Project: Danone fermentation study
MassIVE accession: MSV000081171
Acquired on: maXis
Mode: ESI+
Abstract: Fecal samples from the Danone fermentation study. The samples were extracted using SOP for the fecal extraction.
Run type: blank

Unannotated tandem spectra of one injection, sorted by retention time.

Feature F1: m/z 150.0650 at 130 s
80.9888 : 5; 94.1231 : 5; 105.0093 : 10; 105.0328 : 100; 106.0328 : 12; 115.9493 : 6; 117.0420 : 10; 121.0265 : 7; 127.0476 : 7; 131.9312 : 5; 131.9694 : 9; 147.9937 : 7

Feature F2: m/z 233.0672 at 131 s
105.0040 : 34; 105.0316 : 100; 126.0489 : 35; 129.0208 : 18; 141.0517 : 16; 185.0487 : 45; 197.0173 : 32; 209.0572 : 22; 215.0188 : 30; 218.0293 : 26; 218.0727 : 20

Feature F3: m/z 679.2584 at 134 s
337.1050 : 30; 338.0995 : 9; 365.1354 : 100; 366.1372 : 17

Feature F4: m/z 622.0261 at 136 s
185.9811 : 7; 191.9537 : 9; 198.9928 : 7; 206.9628 : 7; 210.9219 : 7; 224.9966 : 11; 239.0035 : 7; 242.9285 : 6; 254.9151 : 6; 267.9436 : 7; 285.0677 : 12; 286.8942 : 7; 291.1089 : 7; 307.1517 : 18; 338.1043 : 11; 340.8120 : 7; 343.9185 : 8; 359.4326 : 14; 365.0930 : 9; 373.3779 : 9; 374.9418 : 7; 388.8464 : 6; 391.9170 : 7; 420.4031 : 9; 423.7654 : 15; 475.9978 : 13; 477.9906 : 7; 479.0773 : 11; 501.0454 : 8; 519.0246 : 6; 527.1313 : 7; 540.9979 : 7; 558.0062 : 8; 583.4636 : 6; 620.2623 : 7; 622.0292 : 100

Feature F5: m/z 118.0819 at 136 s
115.5017 : 10; 118.0853 : 100

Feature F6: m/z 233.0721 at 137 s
105.0343 : 61; 160.9888 : 15; 163.0249 : 27; 170.9109 : 12; 179.0027 : 21; 190.1280 : 19; 201.9137 : 11; 209.0660 : 100; 215.0225 : 38; 218.0744 : 16

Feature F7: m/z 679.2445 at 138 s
337.1065 : 43; 338.1029 : 8; 339.1062 : 4; 365.1348 : 100; 366.1410 : 17

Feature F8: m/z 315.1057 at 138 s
105.0324 : 11; 149.0583 : 100; 150.0613 : 13

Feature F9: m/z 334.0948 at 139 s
105.0331 : 22; 149.0593 : 100; 150.0614 : 17; 215.0246 : 4; 334.0966 : 11

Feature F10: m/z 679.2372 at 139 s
337.1029 : 39; 338.1014 : 9; 365.1342 : 100; 366.1391 : 22

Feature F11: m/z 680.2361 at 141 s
337.1045 : 47; 338.1057 : 10; 365.0837 : 11; 365.1358 : 100; 366.1350 : 20; 367.1338 : 7

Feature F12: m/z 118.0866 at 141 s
76.9307 : 10; 118.0843 : 100

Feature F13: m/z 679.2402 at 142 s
337.1017 : 59; 338.1080 : 16; 365.1355 : 100; 366.1362 : 26

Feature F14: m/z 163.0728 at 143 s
105.0322 : 72; 106.0378 : 7; 139.9848 : 14; 163.0742 : 100

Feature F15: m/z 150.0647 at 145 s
77.0363 : 8; 89.0576 : 11; 91.8992 : 9; 95.0525 : 8; 105.0114 : 10; 105.0295 : 46; 105.0457 : 16; 110.0059 : 7; 128.0243 : 15; 131.9299 : 8; 132.0002 : 7; 150.0644 : 100

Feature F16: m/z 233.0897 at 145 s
105.0114 : 11; 105.0339 : 100; 124.9898 : 12; 130.9995 : 12; 139.0391 : 15; 149.0092 : 16; 163.0782 : 29; 166.0816 : 20; 172.9419 : 21; 180.0006 : 14; 188.9265 : 10; 191.1392 : 18; 193.9748 : 15; 197.0131 : 25; 205.1035 : 17; 209.0313 : 16; 209.0633 : 42; 212.9802 : 11; 215.0205 : 57; 220.0269 : 15; 229.9873 : 13; 231.0202 : 17

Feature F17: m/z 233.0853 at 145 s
105.0314 : 100; 106.0338 : 16; 117.0023 : 34; 155.0630 : 19; 179.0028 : 67; 179.9999 : 27; 197.0131 : 55; 209.0664 : 95; 209.9616 : 17; 213.9857 : 29; 214.9964 : 13; 215.0193 : 45; 218.0681 : 55; 227.0809 : 19; 229.9633 : 21

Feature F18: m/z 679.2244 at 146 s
337.1060 : 51; 338.1116 : 12; 339.1095 : 6; 365.0744 : 4; 365.1363 : 100; 366.1353 : 19

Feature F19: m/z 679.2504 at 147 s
237.9345 : 4; 337.1052 : 33; 338.1078 : 10; 365.0867 : 5; 365.1349 : 100; 366.1381 : 29; 367.1432 : 5

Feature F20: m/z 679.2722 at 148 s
337.1031 : 53; 338.1100 : 21; 365.1353 : 100; 366.1337 : 21; 367.1436 : 6

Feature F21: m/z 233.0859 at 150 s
95.0481 : 13; 105.0311 : 100; 109.0627 : 13; 149.0096 : 15; 160.9871 : 11; 164.9653 : 16; 167.0224 : 15; 168.9463 : 12; 173.0470 : 17; 173.1319 : 10; 177.0095 : 21; 178.8759 : 10; 178.9977 : 16; 180.0047 : 15; 181.0263 : 10; 199.0449 : 13; 200.0635 : 20; 209.0630 : 17; 215.0005 : 21; 215.0258 : 37; 218.0149 : 9; 218.0649 : 26; 219.0730 : 16; 220.0271 : 9; 228.9602 : 15

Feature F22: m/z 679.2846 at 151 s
337.1045 : 58; 338.1074 : 10; 365.1351 : 100; 366.1364 : 17; 367.1429 : 6

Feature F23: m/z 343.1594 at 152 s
105.0334 : 28; 163.0750 : 100; 164.0770 : 12; 283.0233 : 4

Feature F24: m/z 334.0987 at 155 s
105.0332 : 15; 149.0586 : 100; 150.0629 : 24; 215.0207 : 5; 334.0984 : 13

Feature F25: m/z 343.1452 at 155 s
105.0335 : 22; 163.0736 : 100; 164.0799 : 11

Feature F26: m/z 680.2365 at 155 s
337.1044 : 67; 338.1015 : 13; 365.1348 : 100; 366.1393 : 18

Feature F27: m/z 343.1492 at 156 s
105.0307 : 19; 163.0744 : 100; 164.0774 : 14

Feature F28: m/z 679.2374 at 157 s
337.1031 : 31; 338.1014 : 9; 365.1354 : 100; 366.1391 : 17; 367.1415 : 4

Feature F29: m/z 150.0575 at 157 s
94.9508 : 8; 105.0316 : 100; 106.0185 : 4; 106.0324 : 11; 114.9769 : 7; 121.0308 : 7; 132.0031 : 6; 150.0605 : 31

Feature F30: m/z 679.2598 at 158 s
337.1035 : 59; 338.1075 : 12; 365.1367 : 100; 366.1396 : 23; 367.1433 : 6

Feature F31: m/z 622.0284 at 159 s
86.0914 : 6; 105.0220 : 8; 150.9834 : 6; 245.9376 : 9; 250.9121 : 6; 254.9642 : 7; 269.9397 : 6; 287.0574 : 10; 306.8613 : 7; 322.9971 : 10; 328.8453 : 7; 328.9929 : 6; 337.1092 : 6; 344.8408 : 6; 348.3684 : 7; 365.1362 : 6; 393.9041 : 6; 395.0754 : 9; 395.9345 : 7; 417.0878 : 12; 429.4883 : 6; 452.0759 : 6; 456.9680 : 9; 457.9979 : 8; 469.0371 : 8; 498.9723 : 7; 500.7459 : 8; 510.4617 : 11; 522.9072 : 6; 533.9375 : 6; 551.2602 : 8; 563.1086 : 6; 575.1166 : 6; 596.0675 : 6; 609.5876 : 9; 622.0276 : 100

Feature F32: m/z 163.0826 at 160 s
101.0952 : 22; 105.0318 : 100; 114.8384 : 9; 136.9491 : 12; 139.9759 : 35; 155.0135 : 12

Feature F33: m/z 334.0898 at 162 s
105.0339 : 13; 149.0589 : 100; 150.0612 : 19; 151.0994 : 5

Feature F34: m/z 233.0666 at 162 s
97.9660 : 21; 105.0308 : 100; 119.0780 : 19; 137.1391 : 24; 192.9596 : 25; 197.0171 : 28; 199.0036 : 17; 204.7862 : 18; 209.0699 : 31; 213.9940 : 14; 214.9747 : 15; 215.0251 : 77; 216.0233 : 22

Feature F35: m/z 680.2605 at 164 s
337.1036 : 56; 338.1098 : 9; 365.0701 : 8; 365.1347 : 100; 366.1414 : 17

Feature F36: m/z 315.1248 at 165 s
105.0331 : 10; 149.0583 : 100; 150.0621 : 11

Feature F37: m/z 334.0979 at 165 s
105.0325 : 12; 149.0597 : 100; 334.0956 : 11

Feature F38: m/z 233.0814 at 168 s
77.0355 : 4; 95.0484 : 3; 105.0320 : 17; 149.1175 : 2; 163.0779 : 2; 180.9415 : 2; 180.9957 : 3; 208.9781 : 4; 209.0630 : 6; 215.0232 : 11; 218.0707 : 3; 228.0933 : 3; 233.0777 : 100

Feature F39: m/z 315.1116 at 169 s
105.0325 : 12; 149.0594 : 100; 150.0630 : 12

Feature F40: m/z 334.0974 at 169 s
149.0584 : 100; 150.0609 : 7; 334.0951 : 27
